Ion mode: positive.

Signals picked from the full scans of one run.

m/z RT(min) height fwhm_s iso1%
522.884 6.47 1.0e5 3 -
523.885 6.47 6.5e4 3 -
541.329 6.47 4.9e4 3 51
524.021 6.47 3.5e4 2 -
522.359 6.48 4.3e6 4 52
280.657 6.48 3.6e5 4 24
499.800 6.48 8.3e4 4 30
504.344 6.48 7.3e4 4 19
420.288 6.48 2.7e4 4 21
438.300 6.48 3.7e6 4 31
438.511 6.48 2.8e5 4 21
438.678 6.48 1.1e5 4 44
266.284 6.48 7.2e4 4 16
438.783 6.48 6.6e4 4 -
439.798 6.48 3.1e4 4 -
417.236 6.48 2.3e4 4 18
426.359 6.49 1.6e6 4 20
460.281 6.49 3.7e5 4 15
482.362 6.49 1.6e5 3 21
433.201 6.49 1.1e5 4 15
457.270 6.49 8.8e4 3 43
606.307 6.49 5.7e4 5 -
913.532 6.49 3.8e4 3 38
456.219 6.49 2.9e4 4 -
284.295 6.49 2.4e4 3 18
544.339 6.49 1.3e6 6 22
238.627 6.49 1.7e5 4 18
476.246 6.49 1.4e5 4 15
560.312 6.49 7.6e4 5 -
426.566 6.49 7.0e4 3 15
544.576 6.50 5.5e4 5 -
485.264 6.50 4.4e4 5 -
84.961 6.51 6.9e5 1 -
278.118 6.51 3.0e4 2 -
572.369 6.52 2.4e4 3 26
468.309 6.53 2.5e4 5 18
510.354 6.54 6.2e4 5 20
383.206 6.55 1.8e5 3 14
489.281 6.55 5.2e4 3 31
97.992 6.56 2.3e4 31 -
214.918 6.57 2.9e4 29 -
452.374 6.60 7.2e4 3 23
506.324 6.62 7.4e4 3 20
464.315 6.63 1.8e6 4 21
486.294 6.63 1.2e5 4 18
464.531 6.63 9.1e4 4 9
502.260 6.63 8.5e4 4 17
251.636 6.63 7.7e4 4 22
459.219 6.63 7.4e4 4 17
464.703 6.63 3.2e4 3 -
508.378 6.63 7.4e4 3 21
530.359 6.63 2.3e4 3 22
570.353 6.64 6.5e4 3 24
548.373 6.64 1.6e5 3 23
414.357 6.64 4.5e4 3 20
358.367 6.65 3.9e4 3 21
468.310 6.66 1.4e5 3 16
510.354 6.68 1.4e5 3 20
125.987 6.69 1.1e5 30 -
305.269 6.70 4.4e4 3 14
349.295 6.70 3.1e4 3 -
327.252 6.71 5.7e5 3 13
371.276 6.71 5.3e4 4 17
283.223 6.72 1.7e5 4 13
452.313 6.73 1.4e5 4 17
453.314 6.74 2.3e4 5 20
494.322 6.78 3.2e4 5 22
490.329 6.80 4.1e4 3 22
449.277 6.80 3.2e4 8 18
536.370 6.80 2.5e4 4 -
452.313 6.85 2.2e5 3 18
428.373 6.88 1.6e6 3 19
428.584 6.88 6.9e4 3 14
450.357 6.88 6.6e4 3 21
482.326 6.88 3.1e5 3 18
504.306 6.88 5.1e4 3 20
520.271 6.88 2.4e4 3 19
341.307 6.89 2.0e5 3 17
260.641 6.89 2.7e4 4 31
546.353 6.90 5.1e4 3 22
524.372 6.91 2.3e5 3 20
104.106 6.91 2.8e4 4 5
454.391 6.92 2.5e5 3 22
425.215 7.00 9.1e4 3 16
782.566 7.00 3.0e4 2 38
84.961 7.01 6.1e5 1 -
480.404 7.02 5.7e4 2 26
566.275 7.02 3.5e4 3 25
572.368 7.02 3.3e4 2 24
538.244 7.02 4.0e4 4 25
550.386 7.02 3.3e4 3 22
269.643 7.02 2.8e4 4 25
504.307 7.03 9.0e5 4 19
260.641 7.03 2.2e5 4 21
501.298 7.03 1.9e5 3 44
520.272 7.03 1.8e5 4 17
477.230 7.03 8.4e4 4 17
461.264 7.03 5.0e4 4 19
310.309 7.03 4.7e4 4 18
504.533 7.03 4.3e4 3 -
